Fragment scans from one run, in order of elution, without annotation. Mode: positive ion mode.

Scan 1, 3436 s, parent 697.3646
STRONG [>10%]: m/z 679.7789 678.8639 580.9409 661.7682 641.7735 599.7242 680.6865 566.8745 639.6998 640.7805 524.6652 620.8759 654.8892 594.7479 598.6422 573.7072
WEAK [<10%]: m/z 441.4779 592.9041 637.8611 638.9203 523.5963 584.5816 602.7536 566.1898 652.8484 669.7715 653.8416 563.7538

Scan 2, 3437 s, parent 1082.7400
STRONG [>10%]: m/z 1065.0259 577.8867 578.7733 921.0392 903.0640
WEAK [<10%]: m/z 576.9211 741.0020 1065.9957 971.2765 596.8687 594.8522 560.8060 1023.2834 739.9330 522.3680 920.0253 995.5453 901.8849 595.8967 900.0427 726.9398 481.4318 941.8750 631.5835 758.7701 903.8602 342.3260 559.9318

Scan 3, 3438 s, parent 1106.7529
STRONG [>10%]: m/z 944.9762 1089.2151 620.7563 668.8518 530.6390 1017.1656 1073.2303 601.8305 624.6310 697.2043 856.8223 545.5968 522.7473 602.8181 503.5892 451.1949 357.2526 408.1022 735.8931 444.4728
WEAK [<10%]: m/z 1022.1896 619.0413

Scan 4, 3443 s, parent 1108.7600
STRONG [>10%]: m/z 1101.1437 1091.1484 1074.0648 997.2595 548.6492 1026.1042 552.4523 706.7996 622.9664 923.1000 925.1676 1067.1653 524.4879 848.3965 463.5312 1077.2375 826.9629 1052.7952 718.3843 458.3665 1027.2399 521.4294 354.2929 451.2647 514.6787 725.9360 309.6675 911.1882

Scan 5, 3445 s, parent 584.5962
STRONG [>10%]: m/z 566.7551 528.5512 482.6595 496.6790 527.5555 510.7185 450.6609 464.6964 524.7263
WEAK [<10%]: m/z 436.6639 538.8287 522.7808 548.7795 454.6747 480.6891 567.6086 438.6854 466.6670 478.7047 506.7520 228.2825 408.7151 256.3028 529.5192 494.7312 550.8469 492.8061 552.8159

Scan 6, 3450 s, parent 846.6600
STRONG [>10%]: m/z 184.0763 661.8613 828.8900
WEAK [<10%]: m/z 556.7456 184.8453 659.8271 660.8715 787.9259 788.9370 663.7856 787.2485 605.9369 829.9617 828.0522 562.4227

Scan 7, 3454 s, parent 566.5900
STRONG [>10%]: m/z 549.6915 548.7872
WEAK [<10%]: m/z 547.7480 531.7277

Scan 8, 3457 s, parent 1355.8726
STRONG [>10%]: m/z 787.8292 786.7869 788.9064 1153.0697 770.8180 569.9000
WEAK [<10%]: m/z 771.9132 1134.9926 719.7806 568.7152 869.9105 667.1934 1194.6719 988.0293 567.7345 874.0608 991.0140 1329.1472 1065.1021 784.8953 584.8141 697.6179 811.8040 1338.0614 1295.8082 648.8291 1320.3236 312.2942

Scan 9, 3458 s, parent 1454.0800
STRONG [>10%]: m/z 727.8268 728.7273 726.8069 364.3994 951.1228 734.8246 719.8115 950.1263 586.8579 365.3737 718.8541 735.7657
WEAK [<10%]: m/z 587.8894 709.8140 813.9810 786.7026 585.5273 1394.5602 366.4065 754.0265 977.1165 1353.1783 674.7336 720.8041 486.5704 749.8981 1368.3203 704.8384

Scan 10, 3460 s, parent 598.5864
STRONG [>10%]: m/z 580.7276 542.6910 540.6531 579.9973 562.8900 581.6745
WEAK [<10%]: m/z 541.7772 570.6111 524.7592 248.2760 510.6930 543.3525 552.9230 478.7980 127.1549 527.8770 500.5746 563.7829 553.8071 396.6613 342.3409 436.6765 347.8472 356.7209 486.5917 480.2628 336.6829 383.3576

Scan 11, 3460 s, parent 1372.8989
STRONG [>10%]: m/z 787.8220 788.9553 789.9304 786.9149 989.2288 585.8553 1337.2084 722.1328 1355.4247
WEAK [<10%]: m/z 777.8567 745.4841 1341.2568 655.0538 716.8687 762.0056 768.6062 1270.4133 629.8218 1169.0216 893.9603 454.4664 584.7345 832.9114 1178.3818 1302.4381 816.1307 736.8813 774.8654

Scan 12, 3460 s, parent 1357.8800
STRONG [>10%]: m/z 774.9122 787.9271 786.8879 1155.1859 788.8301 1340.2101 668.0095 751.9014 790.0844 1196.3220
WEAK [<10%]: m/z 771.9276 777.9791 1154.0966 760.7928 1130.6610 939.2180 1323.0027 1137.3153 719.6776 1326.2579 718.7271 773.0618 1288.3409 1341.5135 1153.2388 839.7279 1155.9364 1217.4948

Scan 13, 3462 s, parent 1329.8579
STRONG [>10%]: m/z 1039.1514 761.0088 762.9360 745.8894 761.8878 744.9053 1312.2188 680.7175 746.7802
WEAK [<10%]: m/z 568.8783 775.1348 1127.3534 965.1324 871.9393 1217.6218 640.9839 585.9330 1039.9639 918.7437 872.9744 1003.0374 1284.6649 778.1198 602.7661 958.0491 992.0431 570.0284 528.6639

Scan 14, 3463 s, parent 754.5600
STRONG [>10%]: m/z 391.4081 390.4291 392.4018 736.7804 364.4301 365.4134 363.4070
WEAK [<10%]: m/z 735.8334 613.8110 389.4716 393.2166 293.3550 695.7970 737.5964 366.3480

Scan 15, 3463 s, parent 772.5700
STRONG [>10%]: m/z 631.7460 184.1142 630.8115
WEAK [<10%]: m/z 629.7601 561.7039 185.0742 632.5767 754.8472 603.7556 186.1639

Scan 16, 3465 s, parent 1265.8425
STRONG [>10%]: m/z 1248.1520 1125.2950 819.8639 973.0864 812.9702 662.8373 1220.4006 733.7191 679.7999 399.6870 716.6855 1261.6614
WEAK [<10%]: m/z 757.9320 899.4094

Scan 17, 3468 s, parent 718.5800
STRONG [>10%]: m/z 184.1341 577.7542 478.4985
WEAK [<10%]: m/z 576.8151 578.9799

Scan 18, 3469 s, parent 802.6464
STRONG [>10%]: m/z 744.8184 784.9296 499.4906 184.1845 453.4577 661.8339 741.7614 617.8536 743.9921 603.7704
WEAK [<10%]: m/z 185.1525 605.8417 759.8315 501.5414 439.5388 742.8864 587.8607 496.6638 517.5461 785.9530 390.4606 783.9391 229.1984 560.6108 745.7775 514.7266 454.2260 679.0253

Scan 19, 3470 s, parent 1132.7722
STRONG [>10%]: m/z 970.9618 628.8556 646.8201 1115.2051 1021.2288 1104.9575 1101.1906 572.4277 968.8673 1123.7321 953.1307 1073.2219
WEAK [<10%]: m/z 908.8840 347.7970 924.2887 876.8057 809.1504 1106.2252 995.5065 630.9263 531.4290 994.1311 530.7799 646.0203 913.2067 264.3163 382.3464 549.4747

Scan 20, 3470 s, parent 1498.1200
STRONG [>10%]: m/z 184.0732 1298.5867 185.0773 1160.0341
WEAK [<10%]: m/z 1269.8782 106.9139 340.1244 1258.8180 158.1447 552.6086 512.9645 95.0835 432.1609 694.3516 384.8008 389.8883 282.2083 290.2613 150.0545 533.5479 1263.3541 131.0899 382.7543 125.9607

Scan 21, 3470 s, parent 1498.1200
STRONG [>10%]: m/z 604.8073 753.8262 745.8736 605.7638 603.7688 752.7913 754.8199 744.9005 746.9108 390.4679 630.8617 629.8408 994.2094 995.2362 631.8707 771.9012 612.7548 778.0715 721.9669 727.7796
WEAK [<10%]: m/z 776.9427 728.9099 722.9048 364.3971 770.9042 734.7530 744.0242 720.9205

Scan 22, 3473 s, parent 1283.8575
STRONG [>10%]: m/z 744.8831 745.8994 746.9293 993.1219 1266.2761 788.5925 718.7603 916.0148 1196.2858 760.9078 1248.7212 431.4193 723.7810 932.1471 966.5312 1211.2098 1002.4219 1260.9858 1226.5337 761.7614 1224.2568 952.5913
WEAK [<10%]: m/z 787.7101 1044.2769 540.3092 834.6510 848.6383 566.9613

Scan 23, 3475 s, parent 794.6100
STRONG [>10%]: m/z 653.7302 184.1020 614.8239
WEAK [<10%]: m/z 264.3135 528.5106 632.9163 751.7765 654.4443 616.8702 735.7557 734.7717 506.5378 750.7892 184.8296 776.9659 613.9347 265.0136

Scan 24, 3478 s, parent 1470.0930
STRONG [>10%]: m/z 184.0732 185.0769 1297.0730
WEAK [<10%]: m/z 1268.3881 603.5345 1263.1271 186.0774 1298.9082 1269.0836 1262.3928 1185.4854 1194.4768 371.2578 1199.2648 300.0781 255.9844 562.2291 174.1044 302.1452 232.1911 1083.0979 349.7967 290.2485 452.2759 525.2761 448.5193 570.8332 143.1595

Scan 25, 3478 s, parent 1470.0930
STRONG [>10%]: m/z 603.7514 744.7578 726.8148 967.0132
WEAK [<10%]: m/z 749.0090 629.8141 721.8580 722.9222 746.9722 743.6055 770.8216 724.8789 585.6968 749.9765 747.9137 718.7830 720.9243 723.8638 726.0285 708.8939 752.8270 577.7638 993.0302 1410.5845 734.9623 745.7421 764.0560 967.8195

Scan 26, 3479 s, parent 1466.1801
STRONG [>10%]: m/z 721.8275 720.8828 745.8519 744.8938 746.8413 722.8051 759.8641 735.8625 734.8500
WEAK [<10%]: m/z 928.9387 758.8800 1406.5133 927.9652 760.8678 904.9354 903.9691 720.0192 1407.5708 930.0082 747.8678 736.8501 906.0116 805.9019 806.9846 718.9166 869.9579

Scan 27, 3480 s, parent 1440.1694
STRONG [>10%]: m/z 720.8278 734.8403 720.1292
WEAK [<10%]: m/z 721.7897 903.9148 718.8310 1381.5687 722.8292 805.9038 735.9504 733.8881 904.8470

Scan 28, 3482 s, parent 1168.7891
STRONG [>10%]: m/z 682.8922 1006.9479 1151.3135 665.0886 845.1338 678.6409 607.4482 1098.0577 1109.7615 989.0709 680.9156 517.6885 510.6996 1133.0951 582.4962 683.7999 1097.3370 558.3456 421.3866
WEAK [<10%]: m/z 872.8983 585.7416 685.6499 583.6188 886.1332 786.1495 1049.0737 791.2335 416.1461

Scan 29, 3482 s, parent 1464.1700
STRONG [>10%]: m/z 720.8248 744.8242 758.8600 734.8741
WEAK [<10%]: m/z 927.9651 745.8236 718.8314 719.8707 1405.5410 903.9113 746.8503 721.5200 759.9036 732.8638

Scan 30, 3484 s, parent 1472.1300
STRONG [>10%]: m/z 604.7229 745.7333 605.8063 603.7544 744.6948 746.7994 727.7593 728.8159 969.1189 726.9203 364.3733
WEAK [<10%]: m/z 726.2352 586.7476 968.1344 770.8627 709.5110 720.8664 993.1906 585.6841 820.5996 1330.6741 718.6705 702.7745 792.9402 1021.2426 721.8534 759.1432 629.7711

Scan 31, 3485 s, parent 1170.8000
STRONG [>10%]: m/z 1008.9939 1153.4014 682.7538 1008.2665 584.3344 609.7527 798.8090 554.5403 655.0151 998.9811 797.8468 685.0428 1152.3174 838.0072 417.8456 991.0764 1055.2675 924.0435 462.4514 1010.2784 683.9296 559.6051 544.6005 566.6212 568.0724 259.2745 1154.6130 825.8768

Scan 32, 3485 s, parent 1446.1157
STRONG [>10%]: m/z 629.7600 770.7587 993.2594 603.8501
WEAK [<10%]: m/z 676.7549 577.7444 720.0397 744.8683 728.8892 579.7267 727.8357 578.9153 720.9700 718.9572 628.7627 364.4169 992.2610 630.6704 726.9214 790.9089 838.9755 737.7684 723.0403 768.8228 967.2355 771.4959 943.1742 691.7952

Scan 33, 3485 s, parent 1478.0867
STRONG [>10%]: m/z 753.8348 752.7532 726.8204 734.8280 744.9928 727.8552 758.8866 976.1259 760.8509 718.8364 745.8564 732.8451 975.0142 720.9348 746.9193 611.8972 721.9882 761.9599 585.8353 735.8203 733.7548 586.8995 759.9280 950.1346 612.9008 749.1594
WEAK [<10%]: m/z 719.9369 754.6080

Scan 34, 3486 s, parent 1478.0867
STRONG [>10%]: m/z 752.7335 726.7028 734.7872 744.8353 975.0078 390.4190 760.8849 364.4442 746.8737 720.7658 363.3792 733.8070 611.7770 718.8027 745.8348
WEAK [<10%]: m/z 758.8757 732.8386 585.7479 759.8669 748.7640 708.8613 721.6234 928.8383 389.4569 753.6766 1419.4423 391.3736 744.1666

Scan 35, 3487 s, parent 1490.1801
STRONG [>10%]: m/z 746.8549 744.8224 745.8694 758.8744 720.8298 770.8679 760.8609
WEAK [<10%]: m/z 759.8676 927.9047 930.0074 1431.5090 929.0486 1430.7815 868.9017 748.1295 504.5428 734.8561 784.9109 771.9207 772.9294 830.0389

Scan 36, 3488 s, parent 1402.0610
STRONG [>10%]: m/z 726.8234 676.7200 364.3244 899.0902 949.1272
WEAK [<10%]: m/z 585.7397 747.0676 535.7389 486.5161 708.7505 658.6877 948.1628 745.7583 748.9268 390.6866 774.9057 950.2515 365.2688 1323.4890 653.8363 677.6097 584.6997 392.4409 536.5985 683.3965 1261.1960 747.9165 744.7324

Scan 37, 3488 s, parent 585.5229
STRONG [>10%]: m/z 474.3207 530.3831 473.3177 427.4326 428.4374
WEAK [<10%]: m/z 418.2568 297.3348 280.2709 442.4534 381.4294 296.3292 529.3796 279.2676 441.4510 109.1015 417.2557 121.1011 568.6003 107.0859 526.5478 93.0699 382.4306 567.5956 426.4265 95.0857 298.3364 512.5326 470.4834

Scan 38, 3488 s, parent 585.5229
STRONG [>10%]: m/z 530.6248 568.8145 567.8523 529.6191
WEAK [<10%]: m/z 427.6656 428.7207 531.4421 441.6742 381.6970 494.7697 442.7793 539.8928 455.9443 380.6875 395.7250 540.8379 569.9487 511.8566 512.7510 550.9187 497.7611 473.6543 469.7163 484.8308 526.8259 525.8167 456.8236 409.6622

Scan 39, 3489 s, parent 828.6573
STRONG [>10%]: m/z 643.7570 770.7695 687.8103 810.8356 184.1218 769.6921 629.8193
WEAK [<10%]: m/z 707.8079 741.6328 771.5062 811.8552 716.8311 772.5861 224.1758 686.9332 479.5690 727.9211 756.9001 817.2761 631.8925 792.8750 546.6869 730.8926 185.0054 767.9015 715.9069 477.9108 802.2887

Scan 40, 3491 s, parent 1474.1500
STRONG [>10%]: m/z 748.7987 630.8384 629.7744 771.9068 770.9355 605.7664 772.9550 748.0941 746.9963 746.1122 705.6671 631.8713 745.1062 606.8219 703.6256 505.5005
WEAK [<10%]: m/z 769.6305 971.2804 727.7592 607.7372 970.0526 994.0269 765.0618 728.8887 603.8546 730.8229 890.9171 604.7450

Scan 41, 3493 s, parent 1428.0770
STRONG [>10%]: m/z 726.7185 702.8287 364.3618 924.9886 585.7585 949.0869
WEAK [<10%]: m/z 561.7500 390.3612 752.8370 701.8098 975.0992 727.7976 684.8540 676.7550 708.9843 1410.6279 812.8912 952.5231 365.1311 486.4686 586.7767 1287.3414 745.8596

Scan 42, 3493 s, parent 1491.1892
STRONG [>10%]: m/z 746.8188 747.8046 745.8414 760.7998 744.8496
WEAK [<10%]: m/z 929.9250 748.7869 1433.5591 720.8151 759.8195 771.8429 721.7869 928.9368 758.8352 761.8737 1432.4778 770.8688 931.0306 927.9673 870.9436

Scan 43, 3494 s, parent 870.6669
STRONG [>10%]: m/z 685.7659 812.8992 853.0005 615.8850
WEAK [<10%]: m/z 309.3870 307.3846 758.8716 676.7665 184.1354 813.5245 686.7028 729.8817 853.9801 807.9845 683.9414 687.5482 810.8285 614.8568 464.6661 811.7812 741.9463 339.7073 507.7128 505.5869 835.9761 586.8617 506.5658 549.8936

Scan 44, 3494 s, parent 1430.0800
STRONG [>10%]: m/z 727.7709 726.6608 703.7693 364.3807 728.7419 702.8260 704.7877 365.4034 926.3083 951.0936 586.7914 925.3523 950.0343 977.2448 927.1656 562.7297 754.0696
WEAK [<10%]: m/z 752.9408 949.2811 754.7629 709.8468 486.5064 391.3957 366.4386 561.8213 585.9506 710.8138 975.2140

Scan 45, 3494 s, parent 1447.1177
STRONG [>10%]: m/z 604.8344 746.7681 745.7544 603.8757 744.7465 605.8665 770.7748 702.7905 703.7948 704.6805 771.8776 969.2419 967.2579 630.8409 968.1367 772.9888 504.5873
WEAK [<10%]: m/z 1430.5087 862.0012 629.8940 390.6509 1390.2626 993.9822 812.9905 1388.3627 995.0157 1192.0741 1265.6144

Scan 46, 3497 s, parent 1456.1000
STRONG [>10%]: m/z 753.9167 754.8621 752.9287 704.8155 703.8694 391.4780 702.7760 976.0973 612.8627 952.0338
WEAK [<10%]: m/z 339.3596 561.9292 977.2251 735.7950 365.4245 613.9093 562.7350 611.9392 953.1575 710.0080 563.8075 1315.5398 701.2285 1235.6832 1002.3323 722.6256 727.2980 927.0708

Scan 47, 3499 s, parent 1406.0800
STRONG [>10%]: m/z 703.7565 702.6882 704.7402 364.3561 365.3392 927.1270 562.7005 926.1194 561.7377 339.4015 563.7389
WEAK [<10%]: m/z 340.3931 925.0516 685.8026 952.2954 686.7481 366.3269 390.4167 464.4382 684.7394 924.4026 1265.4037 1380.3875 701.2013 796.9453 1317.6393 995.4285 538.7682

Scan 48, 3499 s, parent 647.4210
STRONG [>10%]: m/z 591.3594 535.2966 647.4219 479.2335

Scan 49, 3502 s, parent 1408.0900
STRONG [>10%]: m/z 704.7902 703.7920 705.8980 702.9087 364.4040 366.3527 929.0903 927.1812 563.8477 928.1722 706.7621 565.9528 839.8245 564.7140 562.7998 686.7439 341.4233 561.7224
WEAK [<10%]: m/z 840.9320 925.7578 926.4740 393.3982 813.9032 770.8615 972.0973 798.9924 745.1333 821.7917

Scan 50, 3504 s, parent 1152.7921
STRONG [>10%]: m/z 666.9415 991.0007 828.9836 1135.3011 568.5812 1099.4087 1121.1692 666.1224 889.0547 603.7322 1136.1345 795.8514 480.4543 550.9216 1133.9863 1012.3728 989.1318 828.0220 519.6887
WEAK [<10%]: m/z 325.3861 664.9509 760.7726 576.5372 810.9573 542.7391 565.4332 566.4392 648.9546

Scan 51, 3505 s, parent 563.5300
STRONG [>10%]: m/z 545.7007 544.6984 281.3304 527.7208 262.3082
WEAK [<10%]: m/z 261.3199 526.7853 151.1819 263.2838 135.1236 546.5717 503.6089 519.7629 125.1279 277.2677 517.7624 305.3657 505.6073 403.6544 239.3020 428.7058 351.3632 507.6006 504.7238 153.0826 506.6036 485.8012

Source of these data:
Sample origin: Homo sapiens
Acquired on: LTQ Orbitrap Velos
Treatment: mock infection
Method: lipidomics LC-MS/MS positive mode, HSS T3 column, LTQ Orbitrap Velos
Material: primary human airway epithelial cells
Time: 24 h
Study: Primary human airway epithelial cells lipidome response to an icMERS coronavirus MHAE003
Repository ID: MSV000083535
